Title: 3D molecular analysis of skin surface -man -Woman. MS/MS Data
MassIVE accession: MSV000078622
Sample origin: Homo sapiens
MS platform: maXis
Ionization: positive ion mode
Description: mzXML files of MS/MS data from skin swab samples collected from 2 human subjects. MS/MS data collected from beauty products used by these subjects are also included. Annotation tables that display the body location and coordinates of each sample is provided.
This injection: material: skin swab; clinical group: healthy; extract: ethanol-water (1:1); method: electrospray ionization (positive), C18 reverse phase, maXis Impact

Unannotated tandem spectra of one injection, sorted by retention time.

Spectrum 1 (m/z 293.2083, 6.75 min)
mz_array = [160.134, 293.205, 161.127, 124.116, 148.015, 115.039, 257.224, 249.215, 291.271, 291.152, 102.103, 80.001, 207.173, 149.128, 161.848, 273.213, 149.014, 251.057]
intensity_array = [100, 37, 21, 19, 17, 17, 16, 16, 12, 12, 11, 10, 10, 9, 7, 7, 3, 3]

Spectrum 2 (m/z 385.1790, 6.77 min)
mz_array = [385.180, 342.217, 297.285, 289.707, 91.050, 325.347, 98.990, 294.206, 305.112, 368.392, 323.259, 343.194, 235.218, 272.030, 344.718, 383.284, 383.323, 338.341]
intensity_array = [100, 13, 11, 9, 9, 9, 8, 7, 7, 7, 7, 7, 6, 6, 6, 6, 6, 6]

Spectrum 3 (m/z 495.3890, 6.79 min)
mz_array = [495.382, 133.088, 327.207, 177.112, 238.120, 451.219, 349.698, 140.081, 122.100, 310.181, 345.305, 190.121, 219.181, 221.139, 263.211, 302.265, 178.119, 407.334]
intensity_array = [100, 88, 51, 47, 43, 40, 39, 37, 36, 35, 35, 34, 34, 32, 32, 32, 31, 31]

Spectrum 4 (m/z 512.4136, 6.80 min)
mz_array = [495.386, 512.414, 327.197, 257.248, 407.340, 496.395, 489.216, 329.916, 451.361, 328.205, 364.320, 125.082, 365.252, 149.131, 326.153, 471.708, 509.306, 505.209]
intensity_array = [100, 58, 51, 50, 45, 43, 39, 38, 37, 36, 35, 35, 33, 33, 33, 33, 32, 31]

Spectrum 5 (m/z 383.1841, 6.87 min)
mz_array = [383.181, 341.213, 365.168, 325.195, 171.008, 380.340, 322.276, 249.967, 342.159, 359.200, 327.856, 146.980, 280.188, 223.132, 235.239, 285.150, 342.218, 362.182]
intensity_array = [100, 34, 23, 23, 22, 20, 20, 19, 19, 19, 19, 18, 18, 17, 17, 17, 17, 17]

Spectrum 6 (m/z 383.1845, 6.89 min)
mz_array = [383.183, 303.876, 325.201, 322.264, 196.013, 145.109, 135.009, 381.331, 377.377, 363.319, 339.158, 364.191, 204.083, 381.229, 366.380, 341.224, 355.205, 364.359]
intensity_array = [100, 43, 42, 40, 33, 32, 30, 30, 28, 26, 25, 25, 24, 24, 22, 21, 21, 21]

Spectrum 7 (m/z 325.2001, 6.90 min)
mz_array = [325.200, 269.131, 158.186, 283.201, 121.080, 285.264, 269.162, 95.086, 277.118, 151.833, 299.263, 233.183, 290.202, 281.244, 159.900, 277.204, 323.292, 268.262]
intensity_array = [100, 11, 9, 8, 8, 6, 6, 6, 6, 5, 5, 5, 5, 5, 4, 4, 4, 4]

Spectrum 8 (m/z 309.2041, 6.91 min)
mz_array = [309.202, 161.098, 242.194, 265.158, 125.129, 135.042, 174.150, 294.299, 172.994, 251.066, 219.208, 307.230, 307.154, 237.218, 188.148]
intensity_array = [100, 48, 44, 42, 36, 36, 36, 35, 32, 32, 31, 30, 27, 21, 5]

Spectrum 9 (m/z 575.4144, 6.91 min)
mz_array = [575.409, 573.373, 527.834, 561.334, 309.225, 124.081, 517.119, 527.754, 572.598, 526.506, 572.422, 277.135, 155.067, 401.155, 531.367, 199.124, 489.050, 513.839]
intensity_array = [100, 23, 21, 20, 18, 18, 16, 16, 16, 16, 16, 16, 14, 14, 14, 14, 13, 13]

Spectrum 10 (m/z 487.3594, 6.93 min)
mz_array = [487.361, 485.369, 351.253, 161.034, 392.968, 438.252, 348.245, 294.193, 371.213, 359.256, 485.296, 235.202, 440.325, 184.973, 449.794, 309.141, 158.957, 209.154]
intensity_array = [100, 10, 8, 8, 8, 8, 8, 7, 7, 7, 7, 7, 7, 6, 6, 6, 6, 6]

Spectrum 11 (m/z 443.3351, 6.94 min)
mz_array = [443.335, 145.102, 341.136, 275.111, 201.772, 279.066, 353.299, 168.105, 441.267, 381.210, 261.178, 345.162, 441.223, 325.313, 358.242, 441.089, 152.164, 229.162]
intensity_array = [100, 7, 7, 7, 7, 7, 6, 6, 6, 6, 5, 5, 5, 5, 5, 5, 5, 5]

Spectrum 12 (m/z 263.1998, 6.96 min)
mz_array = [261.130, 263.203, 223.813, 152.041, 261.181, 227.055, 243.052, 177.955, 217.112, 205.028]
intensity_array = [100, 67, 48, 42, 36, 32, 30, 24, 20, 18]

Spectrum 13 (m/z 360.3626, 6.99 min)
mz_array = [360.362, 308.728, 106.050, 321.230, 235.205, 352.910, 213.046, 358.314, 313.717, 268.293, 299.276, 340.941, 305.234, 317.301, 91.054, 292.233, 300.334, 188.916]
intensity_array = [100, 13, 10, 9, 9, 9, 8, 8, 8, 8, 7, 7, 7, 7, 7, 7, 7, 6]

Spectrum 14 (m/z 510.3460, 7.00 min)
mz_array = [510.345, 311.293, 430.385, 312.299, 431.392, 168.072, 164.112, 278.176, 249.980, 196.170, 257.106, 507.360, 453.107, 217.124, 508.348, 327.192, 341.184, 444.263]
intensity_array = [100, 43, 21, 19, 15, 13, 11, 10, 9, 9, 9, 9, 9, 9, 9, 9, 9, 9]

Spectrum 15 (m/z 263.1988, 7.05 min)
mz_array = [261.127, 155.072, 263.200, 205.065, 241.105]
intensity_array = [100, 62, 58, 52, 44]

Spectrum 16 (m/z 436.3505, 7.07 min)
mz_array = [436.352, 192.903, 397.204, 227.200, 365.233, 203.024, 209.085, 394.282, 371.213, 228.198, 434.531, 391.285, 357.169, 361.239, 80.995, 202.970, 195.098, 417.307]
intensity_array = [100, 12, 12, 11, 11, 10, 10, 9, 9, 8, 8, 8, 8, 8, 8, 8, 8, 8]

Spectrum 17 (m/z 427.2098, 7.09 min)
mz_array = [427.212, 230.190, 311.287, 313.213, 315.224, 402.305, 408.363, 309.274, 289.146, 394.357, 169.193, 319.734, 417.335, 134.075, 314.087, 347.250, 151.101, 299.204]
intensity_array = [100, 15, 12, 11, 11, 10, 10, 10, 10, 10, 9, 9, 9, 9, 9, 9, 8, 8]

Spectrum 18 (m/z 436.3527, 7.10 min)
mz_array = [436.348, 273.009, 301.245, 199.132, 173.078, 221.225, 422.891, 433.308, 434.340, 357.993, 361.231, 407.193, 398.208, 125.919, 405.316, 434.299, 403.263, 313.674]
intensity_array = [100, 34, 31, 29, 27, 24, 24, 23, 23, 21, 21, 21, 20, 20, 19, 19, 18, 17]

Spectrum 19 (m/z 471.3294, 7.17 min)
mz_array = [471.331, 469.327, 468.439, 311.289, 469.442, 166.189, 171.107, 459.189, 145.193, 157.990, 368.324, 202.098, 468.279, 415.285, 317.195, 212.211, 352.230, 313.685]
intensity_array = [100, 39, 34, 28, 27, 18, 17, 16, 15, 14, 14, 13, 13, 13, 12, 12, 12, 12]

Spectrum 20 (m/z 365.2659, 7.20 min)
mz_array = [365.267, 139.989, 301.336, 215.041, 258.874, 195.140, 294.224, 319.898, 323.256, 303.232, 231.294, 363.293, 142.955, 350.331, 363.114, 264.203, 328.844, 363.213]
intensity_array = [100, 20, 19, 15, 15, 15, 13, 13, 12, 12, 11, 11, 11, 11, 11, 10, 9, 5]

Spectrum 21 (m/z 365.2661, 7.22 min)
mz_array = [365.266, 325.205, 126.950, 305.245, 363.220, 363.250, 363.152, 295.146, 335.204, 172.121, 323.188, 179.104, 249.043, 338.956, 216.110, 237.074]
intensity_array = [100, 26, 24, 22, 21, 20, 19, 19, 19, 17, 17, 16, 14, 14, 11, 6]

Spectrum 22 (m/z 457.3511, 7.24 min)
mz_array = [457.350, 365.267, 215.184, 359.207, 207.222, 415.243, 455.183, 414.272, 455.360, 312.903, 187.142, 451.854, 332.060, 316.306, 397.065, 300.262, 407.334, 412.285]
intensity_array = [100, 8, 7, 7, 6, 6, 6, 6, 6, 5, 5, 5, 5, 5, 5, 4, 4, 4]

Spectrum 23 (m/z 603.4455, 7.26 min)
mz_array = [603.441, 528.056, 311.290, 351.756, 600.741, 601.411, 427.360, 543.134, 407.246, 359.022, 271.935, 511.010, 601.468, 568.097, 217.135, 447.230, 588.981, 122.103]
intensity_array = [100, 7, 7, 7, 7, 6, 6, 6, 5, 5, 5, 5, 5, 5, 5, 5, 5, 5]

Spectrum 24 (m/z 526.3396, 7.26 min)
mz_array = [526.340, 523.348, 523.312, 168.100, 515.337, 523.868, 356.970, 483.184, 133.084, 293.228, 360.268, 211.157, 337.215, 524.366, 387.258, 507.830, 391.325, 493.336]
intensity_array = [100, 30, 27, 22, 19, 19, 18, 18, 18, 18, 18, 17, 17, 17, 17, 17, 16, 16]

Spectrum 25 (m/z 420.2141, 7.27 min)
mz_array = [420.214, 251.044, 418.402, 418.266, 417.250, 207.139, 401.336, 236.165, 281.245, 303.259, 371.405, 415.135, 293.743, 412.366, 418.282, 114.023, 344.918, 316.005]
intensity_array = [100, 9, 9, 8, 8, 7, 7, 7, 7, 7, 7, 7, 6, 6, 6, 6, 5, 5]

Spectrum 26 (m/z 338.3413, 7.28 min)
mz_array = [338.343, 321.317, 299.170, 175.144, 278.236, 193.127, 205.197, 290.169, 245.192, 277.212, 263.013, 328.245, 336.299, 95.088, 310.886, 195.067, 225.911, 336.236]
intensity_array = [100, 64, 54, 43, 43, 39, 39, 39, 39, 39, 33, 32, 31, 31, 30, 29, 28, 28]

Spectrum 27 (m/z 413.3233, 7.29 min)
mz_array = [413.323, 411.305, 411.343, 310.316, 317.131, 370.960, 353.209, 135.003, 223.174, 231.082, 251.120, 261.146, 267.152, 286.189, 354.328, 387.241, 129.105, 350.145]
intensity_array = [100, 19, 15, 10, 8, 8, 7, 7, 7, 7, 6, 6, 6, 6, 6, 6, 6, 6]

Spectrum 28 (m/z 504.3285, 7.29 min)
mz_array = [501.386, 504.325, 502.343, 465.328, 471.830, 501.347, 502.379, 322.237, 502.093, 234.946, 493.336, 171.102, 472.318, 263.208, 417.775, 312.281, 378.128, 386.685]
intensity_array = [100, 94, 54, 53, 43, 42, 37, 28, 27, 27, 27, 26, 25, 25, 24, 24, 24, 23]

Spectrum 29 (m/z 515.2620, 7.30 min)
mz_array = [515.262, 513.357, 493.921, 130.077, 235.795, 411.322, 330.217, 371.256, 501.054, 155.095, 255.237, 495.324, 482.830, 310.101, 418.194, 450.291, 142.939, 160.119]
intensity_array = [100, 11, 6, 6, 5, 5, 5, 5, 5, 4, 4, 4, 4, 4, 4, 4, 4, 4]

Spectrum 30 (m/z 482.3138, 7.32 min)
mz_array = [482.314, 480.346, 359.132, 402.305, 352.036, 185.136, 191.174, 231.839, 441.324, 451.381, 177.107, 449.797, 192.108, 135.003, 361.255, 441.240, 247.228, 402.190]
intensity_array = [100, 74, 59, 58, 55, 54, 53, 52, 51, 49, 48, 48, 47, 46, 46, 46, 45, 44]

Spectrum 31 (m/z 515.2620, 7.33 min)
mz_array = [515.262, 513.341, 347.259, 397.269, 435.357, 252.810, 251.123, 307.258, 331.313, 512.336, 313.272, 261.989, 513.264, 207.174, 268.184, 149.029, 391.325, 411.324]
intensity_array = [100, 25, 19, 19, 15, 13, 13, 12, 12, 12, 11, 11, 11, 11, 11, 10, 10, 10]

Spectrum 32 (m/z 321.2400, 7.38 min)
mz_array = [321.241, 306.261, 178.088, 179.141, 128.090, 105.075, 155.107, 319.249, 197.767, 269.156, 278.230, 101.026, 319.227, 111.971, 176.096, 227.785, 160.137, 133.022]
intensity_array = [100, 9, 8, 7, 7, 7, 6, 6, 6, 6, 6, 6, 5, 5, 5, 5, 5, 5]

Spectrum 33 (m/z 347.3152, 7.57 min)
mz_array = [345.238, 304.244, 156.093, 133.090, 240.056, 151.095, 197.236, 313.273, 347.314, 78.056, 151.145, 345.168, 345.192, 307.209, 326.103, 154.894, 279.955, 325.356]
intensity_array = [100, 62, 56, 49, 49, 47, 42, 42, 42, 40, 40, 40, 39, 38, 37, 33, 33, 29]

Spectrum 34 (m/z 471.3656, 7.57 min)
mz_array = [471.366, 469.379, 441.378, 394.955, 386.263, 436.354, 173.080, 384.938, 145.100, 191.182, 401.264, 451.372, 264.249, 413.203, 308.763, 411.232, 159.121, 468.322]
intensity_array = [100, 16, 11, 10, 10, 9, 8, 8, 7, 7, 6, 6, 6, 6, 6, 6, 5, 5]

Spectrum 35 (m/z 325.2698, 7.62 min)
mz_array = [325.271, 247.244, 206.258, 159.126, 137.132, 130.173, 219.214, 313.975, 171.120, 285.133, 137.094, 146.032, 221.219, 237.240, 229.048, 265.269, 267.246, 279.243]
intensity_array = [100, 9, 9, 8, 8, 7, 7, 7, 7, 6, 6, 6, 6, 5, 5, 5, 5, 5]

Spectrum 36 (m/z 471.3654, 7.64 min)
mz_array = [471.365, 469.326, 386.110, 420.946, 333.189, 469.384, 131.009, 469.295, 144.188, 208.798, 398.423, 235.093, 407.335, 456.014, 147.080, 175.922, 239.157, 302.785]
intensity_array = [100, 7, 5, 5, 5, 5, 5, 5, 5, 5, 4, 4, 4, 4, 4, 4, 4, 4]

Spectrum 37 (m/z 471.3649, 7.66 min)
mz_array = [471.366, 402.749, 468.331, 469.340, 239.169, 469.387, 152.012, 176.988, 469.451, 395.806, 445.036, 297.194, 214.965, 452.362, 416.235, 430.162, 469.296, 307.705]
intensity_array = [100, 11, 10, 10, 10, 9, 9, 9, 9, 8, 8, 8, 8, 7, 7, 7, 7, 7]

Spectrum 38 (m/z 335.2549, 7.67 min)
mz_array = [335.252, 333.270, 330.977, 275.200, 333.207, 311.157, 333.115, 319.198, 253.006, 333.338, 208.907, 333.708, 208.057, 250.216, 267.259, 325.173, 283.720, 159.955]
intensity_array = [100, 34, 24, 21, 20, 19, 19, 16, 16, 15, 14, 14, 12, 12, 10, 8, 6, 5]

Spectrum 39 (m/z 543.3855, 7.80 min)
mz_array = [543.385, 405.359, 209.017, 417.369, 319.101, 365.078, 368.252, 294.709, 538.197, 250.181, 170.065, 188.102, 463.271, 477.314, 212.231, 301.274, 225.102, 294.217]
intensity_array = [100, 6, 5, 5, 5, 5, 4, 4, 4, 4, 4, 4, 4, 4, 4, 4, 4, 4]

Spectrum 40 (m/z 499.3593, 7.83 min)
mz_array = [499.358, 497.354, 381.272, 439.313, 243.810, 321.323, 326.211, 421.297, 440.310, 496.813, 244.224, 282.997, 313.273, 245.124, 302.186, 409.309, 176.147, 232.822]
intensity_array = [100, 11, 10, 10, 7, 7, 7, 7, 7, 7, 7, 6, 6, 6, 6, 6, 6, 5]

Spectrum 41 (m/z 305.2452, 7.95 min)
mz_array = [127.009, 195.140, 186.927, 305.249, 172.084, 300.128, 303.093, 289.248]
intensity_array = [100, 100, 95, 91, 75, 68, 61, 23]

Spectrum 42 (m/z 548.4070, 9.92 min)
mz_array = [278.214, 301.272, 545.378, 359.316, 336.253, 249.194, 452.350, 175.137, 507.342, 545.412, 191.130, 365.280, 394.299, 213.221, 273.138, 279.206, 182.952, 423.323]
intensity_array = [100, 87, 82, 68, 64, 63, 54, 49, 47, 42, 41, 39, 38, 37, 37, 36, 35, 35]

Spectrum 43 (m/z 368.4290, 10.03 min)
mz_array = [368.426, 301.222, 147.123, 276.798, 329.252, 213.146, 233.059, 306.885, 229.030, 83.939, 132.089, 324.008, 161.125, 216.849, 193.196, 101.848]
intensity_array = [100, 29, 26, 26, 26, 25, 24, 24, 21, 20, 19, 19, 18, 18, 13, 5]

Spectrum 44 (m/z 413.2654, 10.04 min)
mz_array = [413.267, 411.344, 317.121, 113.059, 371.160, 285.090, 397.420, 189.031, 411.372, 143.051, 301.139, 400.826, 330.264, 371.233, 279.120, 411.289, 396.428, 407.058]
intensity_array = [100, 70, 44, 35, 33, 30, 29, 27, 27, 26, 25, 25, 24, 24, 23, 21, 20, 14]

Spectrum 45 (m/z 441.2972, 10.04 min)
mz_array = [441.296, 407.371, 439.399, 327.990, 439.511, 438.528, 439.349, 374.172, 399.258, 303.249, 439.237]
intensity_array = [100, 24, 24, 23, 22, 20, 20, 18, 17, 16, 11]

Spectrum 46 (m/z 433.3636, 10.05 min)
mz_array = [433.361, 431.353, 226.954, 158.966, 311.304, 297.905, 431.166, 385.005, 197.038, 431.277, 431.112, 312.281, 427.393, 431.195, 337.047, 200.771]
intensity_array = [100, 78, 58, 40, 35, 33, 32, 30, 29, 28, 23, 22, 21, 20, 5, 4]
